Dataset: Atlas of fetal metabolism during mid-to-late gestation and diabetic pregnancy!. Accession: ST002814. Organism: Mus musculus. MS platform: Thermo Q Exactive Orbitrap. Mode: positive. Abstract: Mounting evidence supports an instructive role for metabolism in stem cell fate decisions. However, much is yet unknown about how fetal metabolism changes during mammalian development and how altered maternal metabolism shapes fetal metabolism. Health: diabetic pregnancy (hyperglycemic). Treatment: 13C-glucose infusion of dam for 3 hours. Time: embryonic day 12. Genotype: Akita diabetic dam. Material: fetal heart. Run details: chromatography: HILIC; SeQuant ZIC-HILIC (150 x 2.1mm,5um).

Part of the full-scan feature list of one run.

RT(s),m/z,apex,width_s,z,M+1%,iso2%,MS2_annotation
444,343.1631,4.6e5,22,1,12,-,
444,147.0560,4.3e5,25,-,-,-,
444,235.0408,3.8e5,22,-,-,-,
444,114.0661,3.7e5,28,-,-,-,
444,147.0284,2.3e5,25,1,16,-,
444,131.9557,1.9e5,22,-,-,-,
448,147.0759,7.2e7,13,1,14,12,C5H10N2O3 [M+H]+
448,130.0497,9.1e6,28,1,17,16,
448,664.1141,2.3e6,25,1,26,10,
448,93.0653,2.0e6,16,-,-,-,
448,348.0690,1.6e6,22,1,15,4,
448,332.5605,7.6e5,25,2,30,-,
448,132.1175,6.6e5,19,-,-,-,
448,151.0894,4.9e5,22,-,-,-,
448,132.0867,3.3e5,22,-,-,-,
448,230.0949,2.6e5,25,-,-,-,
448,158.1534,2.3e5,31,-,-,-,
448,789.1281,1.9e5,25,1,32,-,
451,133.0603,2.9e6,28,1,6,-,
451,150.0860,2.3e6,25,-,-,-,
451,148.0731,5.7e5,28,-,-,-,
451,147.0708,4.6e5,16,-,-,-,
451,293.1442,4.4e5,22,-,-,-,
451,147.0821,4.1e5,28,-,-,-,
451,148.0598,2.3e5,12,-,-,-,
451,101.0711,2.1e5,25,-,-,-,
454,110.0270,3.3e6,19,1,2,5,
454,358.1627,4.0e5,25,-,-,-,
454,147.0976,2.5e5,31,-,-,-,
454,169.0577,1.9e5,19,-,-,-,
457,132.0573,1.4e6,43,-,-,-,
457,106.0499,3.9e5,9,-,-,-,
457,190.1179,3.2e5,22,-,-,-,
457,147.0579,2.8e5,16,-,-,-,
457,147.0290,2.5e5,16,1,15,-,
457,473.1181,2.2e5,22,-,-,-,
460,146.0920,3.3e5,22,-,-,-,
460,152.0731,2.6e5,13,-,-,-,
460,330.0715,2.2e5,19,-,-,-,
463,308.0898,4.8e6,25,1,11,4,
463,446.1851,3.5e6,21,1,17,4,C16H32NO13+
463,278.1238,2.7e5,19,1,12,-,
463,293.0908,1.8e5,21,-,-,-,
466,288.0737,2.4e6,28,1,29,18,
466,294.0937,1.0e6,28,-,-,-,
466,291.0837,3.5e5,28,1,24,-,
466,435.1263,1.9e5,25,-,-,-,
466,190.0703,1.8e5,25,-,-,-,
469,216.0624,1.1e6,22,1,6,-,
469,184.0056,6.1e5,31,-,-,-,
469,491.1554,4.4e5,22,1,20,-,
472,151.0701,2.0e6,28,-,-,-,
472,106.0500,1.5e6,25,1,12,4,C3H7NO3 [M+H]+
472,399.1279,4.6e5,22,1,11,-,
472,471.1392,4.1e5,22,1,35,17,
472,149.0828,3.6e5,16,-,-,-,
472,184.0536,3.1e5,25,-,-,-,
472,184.0949,2.5e5,22,-,-,-,
472,359.1467,2.1e5,34,-,-,-,
472,477.1595,2.0e5,22,-,-,-,
472,148.0404,1.8e5,28,-,-,-,
475,184.0728,2.4e8,28,1,5,1,C5H15NO4P+
475,148.0600,2.6e7,28,-,-,-,glutamic acid; C5H9NO4 [M+H]+
475,149.0634,8.0e6,28,-,-,-,
475,150.0667,7.0e6,28,-,-,-,
475,118.0862,1.1e6,31,-,-,-,
475,152.0735,6.0e5,25,1,19,-,
475,124.9993,2.4e5,22,-,-,-,
475,102.0551,2.0e5,28,-,-,-,
475,367.1625,1.9e5,25,-,-,-,
475,98.9837,1.8e5,18,-,-,-,
478,367.1381,2.6e7,19,1,11,2,C10H29N2O8P2+
478,395.1598,2.2e6,25,1,12,4,
478,184.0457,1.7e6,25,1,5,-,
478,76.0397,7.7e5,16,1,6,5,
478,185.0702,7.7e5,28,-,-,-,
478,184.0563,7.2e5,19,-,-,-,
478,184.1397,6.5e5,19,-,-,-,
478,427.1047,6.1e5,19,1,15,-,
478,184.0392,5.3e5,22,-,-,-,
478,184.0833,5.3e5,34,-,-,-,
478,184.0883,4.6e5,22,-,-,-,
478,184.0861,3.8e5,25,-,-,-,
478,136.0511,3.7e5,12,-,-,-,
482,184.0985,1.2e6,22,1,6,-,
482,184.0432,9.1e5,19,1,9,-,
482,184.0081,6.2e5,13,-,-,-,
482,184.1086,4.3e5,22,-,-,-,
482,184.0909,3.9e5,28,-,-,-,
482,389.1201,3.5e5,19,-,-,-,
482,137.0544,3.0e5,13,-,-,-,
482,353.1071,2.2e5,22,-,-,-,
485,206.0547,1.2e6,28,1,7,-,
485,184.1059,3.4e5,34,-,-,-,
485,222.0284,2.1e5,25,-,-,-,
488,176.1026,2.2e6,22,1,11,2,
488,176.0550,1.8e6,22,1,12,4,
488,262.0498,1.7e6,50,1,3,4,
488,162.0757,1.1e6,19,1,6,11,
488,132.0765,8.9e5,16,-,-,-,
488,168.0433,4.6e5,19,-,-,-,
488,159.0760,3.3e5,22,-,-,-,
488,158.0443,2.5e5,22,1,12,-,
491,134.0445,6.9e6,22,-,-,-,
491,135.0479,2.7e6,22,-,-,-,
491,136.0512,1.5e6,22,-,-,-,
491,245.1123,3.6e5,22,1,21,14,
494,399.1431,3.5e6,22,1,18,4,S-adenosyl-L-methionine; C15H22N6O5S [M+H]+
494,118.0611,5.3e5,22,1,6,-,
498,156.0764,5.4e6,83,1,6,-,histidine; C6H9N3O2 [M+H]+
498,489.1130,4.2e5,19,1,16,-,Citicoline; C14H26N4O11P2 [M+H]+
498,110.0714,1.8e5,111,-,-,-,
501,118.0862,8.9e5,593,-,-,-,C5H12NO2+
501,276.1181,3.3e5,22,1,17,-,
501,173.0206,2.7e5,19,-,-,-,
501,310.1121,2.6e5,22,-,-,-,
507,231.0969,3.7e5,19,1,15,-,
507,234.0243,1.9e5,22,-,-,-,
510,212.0429,2.9e6,19,1,4,1,
510,282.2782,2.7e6,13,1,19,2,
510,280.2626,9.2e5,13,1,20,-,
510,299.3046,2.1e5,13,1,19,-,
513,608.0869,9.6e5,19,1,27,16,
513,625.1135,3.9e5,19,1,26,15,
513,192.0320,2.2e5,25,1,17,10,
513,204.0861,1.9e5,19,-,-,-,
516,428.0353,3.1e5,22,1,14,-,
519,353.0609,2.3e5,16,-,-,-,
523,315.1573,2.5e5,142,-,-,-,C11H27N2O6S+
526,142.0261,6.0e6,26,1,2,1,
526,283.0445,1.3e6,22,1,4,1,C4H17N2O8P2+
526,353.1129,4.8e5,26,1,10,5,
529,424.0631,5.5e5,19,1,7,-,
529,276.1545,2.3e5,23,1,13,-,
529,446.0452,2.1e5,19,1,7,-,
529,565.0818,2.0e5,16,1,7,-,
532,164.0079,5.8e5,32,1,2,-,
532,305.0263,4.1e5,26,1,4,-,
539,146.1648,1.8e5,36,1,8,-,
545,234.0764,9.3e5,52,1,6,4,
545,203.0522,4.7e5,20,1,7,-,
549,447.0661,3.9e5,20,1,13,4,
565,291.1289,2.2e5,20,-,-,-,
568,584.0870,2.7e5,20,1,42,-,Uridine diphosphate glucose; C15H24N2O17P2 [M+NH4]+
568,337.1705,2.6e5,20,1,30,21,
582,278.0627,6.4e5,21,1,24,18,
582,261.0362,3.7e5,21,1,22,18,
582,225.0152,2.1e5,21,1,24,16,
585,283.0180,4.0e5,21,1,25,18,
585,508.0015,2.2e5,31,1,14,5,
589,175.1437,4.8e5,25,1,8,-,
596,305.0969,2.9e5,21,1,12,-,
606,250.0501,2.2e5,31,1,9,7,
606,212.0903,1.9e5,31,-,-,-,
610,104.1071,1.8e6,10,-,-,-,C5H14NO [M]+
613,613.1572,5.1e6,17,1,28,10,
613,104.1072,4.0e6,13,1,1,-,C5H14NO [M]+
613,104.0708,9.2e5,292,-,-,-,
613,635.1393,9.2e5,20,1,24,9,
613,307.0821,5.7e5,17,2,24,-,
619,203.1498,1.3e6,24,1,8,-,
626,105.1104,1.1e6,27,1,2,-,
630,104.1071,2.0e7,27,1,0,-,C5H14NO [M]+
661,189.1593,7.3e5,24,1,9,-,C9H21N2O2+
668,191.1385,2.4e5,24,1,8,-,
675,133.0969,1.9e6,24,1,8,3,
675,116.0706,4.8e5,28,1,8,2,
692,369.2482,4.9e5,27,1,19,3,
695,357.2483,1.3e6,27,1,18,2,
695,179.1280,3.7e5,24,2,16,-,
699,189.1341,2.7e5,27,1,7,-,Targinine; C7H16N4O2 [M+H]+
705,161.1280,1.5e6,27,1,8,-,N-Methyllysine; C7H16N2O2 [M+H]+
749,147.1124,1.4e7,23,1,7,1,
749,358.1993,1.2e6,20,1,14,4,
749,169.0943,1.1e6,27,-,-,-,
749,130.0860,7.2e5,23,1,8,-,C6H12NO2+
749,191.0762,3.6e5,33,1,7,-,
749,293.2173,2.8e5,20,1,12,-,
759,246.1804,6.4e5,23,1,12,-,C11H24N3O3+
759,251.1593,2.0e5,26,-,-,-,
782,175.1184,1.6e7,29,1,8,-,
782,197.1004,3.4e5,23,1,8,-,C6H14N4NaO2+
782,176.1160,2.4e5,29,1,14,-,
798,282.2782,6.0e5,26,1,18,-,
815,189.1341,1.6e6,27,1,8,-,Homoarginine; C7H16N4O2 [M+H]+
828,104.0708,4.9e5,293,-,-,-,
835,257.9319,3.7e5,27,-,-,-,
859,337.8978,2.0e5,27,-,-,-,
893,282.2782,5.3e5,14,1,20,-,
1085,158.1647,1.2e6,72,1,9,-,C8H20N3+
1088,118.0862,5.9e5,161,-,-,-,C5H12NO2+
1102,318.8988,4.0e5,38,1,4,2,
1102,340.8806,2.2e5,41,1,4,-,
1102,526.8814,2.0e5,38,1,8,4,
1105,128.9532,5.6e6,24,1,1,1,
1105,168.9455,2.7e6,24,1,1,1,
1105,234.9170,1.0e6,31,1,2,1,
1105,296.9170,5.8e5,31,1,3,2,
1105,274.9092,5.2e5,34,1,2,2,
1105,106.9716,3.6e5,24,-,-,-,
1105,274.9350,3.3e5,24,1,3,-,
1105,380.8989,2.7e5,38,1,4,3,
1105,358.9170,1.9e5,28,1,5,-,
1119,250.8907,2.0e5,17,-,-,-,
1123,144.9270,1.8e6,31,1,1,7,
1123,184.9194,4.7e5,21,-,-,-,
1130,94.9298,8.3e5,10,-,-,-,
1130,200.8933,4.1e5,31,-,-,-,
1133,78.9561,5.4e5,34,-,-,-,
1137,160.9009,2.7e6,27,1,1,15,
1137,94.9298,1.6e6,10,-,-,-,
1137,216.8671,3.5e5,27,-,-,-,
1140,176.8748,2.4e6,24,1,1,22,
1140,138.9191,3.8e5,27,-,-,-,
1140,96.9279,2.5e5,27,-,-,-,
1143,250.0501,1.3e6,72,1,7,8,C7H17KNO4S+
1236,118.0862,5.2e5,157,-,-,-,
1370,212.0944,1.0e7,226,1,7,5,C7H18NO4S+
1373,276.1948,5.0e5,20,1,17,-,C17H26NO2+
1373,279.1581,2.7e5,20,1,17,-,
1373,149.0229,1.8e5,23,1,9,-,C8H5O3+
1376,228.1951,6.5e5,20,1,13,-,C13H26NO2+
1376,313.1422,6.3e5,20,1,20,2,
1376,400.2427,2.1e5,26,1,21,-,
1380,338.3403,2.6e5,20,1,21,-,FA 22:1 amide; C22H43NO [M+H]+
1380,237.1953,2.2e5,23,1,15,-,
1390,202.1796,5.6e5,42,1,12,-,
1390,274.2729,3.0e5,21,1,17,-,
1390,246.2419,2.3e5,17,1,14,-,C14H32NO2+
